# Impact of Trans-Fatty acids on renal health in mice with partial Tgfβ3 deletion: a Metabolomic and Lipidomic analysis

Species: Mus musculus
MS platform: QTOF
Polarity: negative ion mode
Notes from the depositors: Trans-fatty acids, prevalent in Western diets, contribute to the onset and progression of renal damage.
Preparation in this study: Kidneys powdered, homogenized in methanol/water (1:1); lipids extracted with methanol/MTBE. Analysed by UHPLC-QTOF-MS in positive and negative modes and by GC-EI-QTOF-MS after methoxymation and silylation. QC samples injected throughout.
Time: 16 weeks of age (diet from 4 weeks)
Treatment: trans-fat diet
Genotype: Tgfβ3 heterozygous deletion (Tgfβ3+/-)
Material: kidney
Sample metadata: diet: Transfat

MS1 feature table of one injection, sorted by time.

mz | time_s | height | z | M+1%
478.291 | 135 | 1.3e3 | - | -
539.319 | 136 | 1.3e3 | - | -
281.967 | 136 | 1.2e3 | - | -
327.234 | 138 | 2.3e3 | 1 | 28
592.266 | 138 | 2.3e3 | 1 | 43
624.203 | 138 | 1.1e3 | 1 | 58
669.200 | 138 | 1.1e3 | 1 | 53
622.251 | 139 | 9.2e2 | - | -
248.964 | 140 | 8.9e2 | - | -
600.203 | 141 | 2.4e3 | 1 | 35
599.196 | 141 | 1.1e3 | - | -
196.038 | 141 | 9.5e2 | - | -
645.202 | 142 | 1.7e3 | 1 | 38
598.252 | 142 | 1.6e3 | - | -
520.386 | 142 | 1.3e3 | - | -
590.249 | 142 | 1.0e3 | - | -
552.310 | 143 | 2.2e3 | 1 | 39
283.264 | 143 | 8.8e2 | - | -
119.010 | 144 | 9.5e2 | - | -
305.216 | 145 | 1.7e3 | - | -
529.312 | 145 | 1.5e3 | - | -
152.994 | 145 | 9.2e2 | - | -
256.012 | 146 | 1.3e3 | - | -
1049.935 | 146 | 8.8e2 | - | -
683.385 | 147 | 1.9e3 | 1 | 43
221.971 | 147 | 1.0e3 | - | -
235.926 | 148 | 1.3e3 | - | -
557.289 | 149 | 1.0e3 | - | -
469.285 | 150 | 2.9e3 | 1 | 26
407.187 | 151 | 1.6e3 | - | -
256.934 | 151 | 1.2e3 | - | -
221.947 | 152 | 1.6e3 | - | -
513.311 | 152 | 1.5e3 | - | -
118.941 | 152 | 1.0e3 | - | -
557.336 | 152 | 9.9e2 | - | -
590.341 | 153 | 2.7e3 | - | -
144.943 | 153 | 9.1e2 | - | -
388.253 | 154 | 2.4e3 | - | -
568.326 | 154 | 1.3e3 | - | -
720.409 | 156 | 1.0e3 | - | -
363.928 | 156 | 1.0e3 | - | -
591.349 | 156 | 9.5e2 | - | -
582.341 | 157 | 2.8e3 | 1 | 29
255.233 | 157 | 2.8e3 | - | -
520.267 | 157 | 1.8e3 | 1 | 33
624.353 | 157 | 1.3e3 | 1 | 46
608.354 | 157 | 1.0e3 | - | -
640.382 | 158 | 1.1e3 | - | -
168.989 | 158 | 9.8e2 | - | -
670.393 | 159 | 2.8e3 | 1 | 32
638.368 | 159 | 1.9e3 | 1 | 38
355.987 | 159 | 1.7e3 | - | -
614.347 | 160 | 2.9e3 | 1 | 36
472.177 | 160 | 1.5e3 | - | -
292.982 | 160 | 9.9e2 | - | -
502.294 | 162 | 1.3e3 | - | -
676.306 | 162 | 1.0e3 | - | -
597.305 | 163 | 1.0e3 | - | -
608.319 | 164 | 3.0e3 | 1 | 35
417.213 | 164 | 1.8e3 | 1 | 34
640.257 | 164 | 8.8e2 | - | -
592.303 | 165 | 1.7e3 | 1 | 35
685.254 | 165 | 1.3e3 | 1 | 51
634.336 | 165 | 9.5e2 | - | -
283.008 | 166 | 1.0e3 | - | -
524.336 | 167 | 1.5e3 | 1 | 35
430.006 | 168 | 2.0e3 | - | -
310.965 | 169 | 1.7e3 | - | -
367.231 | 169 | 1.0e3 | - | -
591.350 | 169 | 9.3e2 | - | -
666.362 | 172 | 1.6e3 | - | -
447.273 | 172 | 1.1e3 | - | -
594.341 | 173 | 2.3e3 | 1 | 31
469.239 | 173 | 1.1e3 | - | -
752.433 | 173 | 9.6e2 | - | -
497.272 | 174 | 1.1e3 | - | -
528.309 | 175 | 2.2e3 | 1 | 33
522.192 | 175 | 2.0e3 | 1 | 31
650.367 | 175 | 1.4e3 | 1 | 44
620.355 | 175 | 1.0e3 | - | -
682.393 | 175 | 1.0e3 | - | -
391.225 | 176 | 1.7e3 | - | -
592.323 | 177 | 1.9e3 | 1 | 33
297.244 | 177 | 1.2e3 | - | -
460.284 | 178 | 1.5e3 | - | -
576.331 | 178 | 1.2e3 | - | -
255.943 | 178 | 1.0e3 | - | -
281.249 | 179 | 2.5e3 | 1 | 31
546.281 | 179 | 2.0e3 | 1 | 36
225.917 | 179 | 1.3e3 | - | -
546.192 | 180 | 1.8e3 | 1 | 45
271.228 | 180 | 1.8e3 | - | -
634.369 | 180 | 1.3e3 | 1 | 40
363.178 | 180 | 1.2e3 | - | -
616.360 | 180 | 1.2e3 | - | -
666.395 | 181 | 1.7e3 | 1 | 39
698.424 | 181 | 1.6e3 | 1 | 37
696.409 | 181 | 1.3e3 | - | -
578.218 | 182 | 9.6e2 | - | -
639.397 | 183 | 1.6e3 | - | -
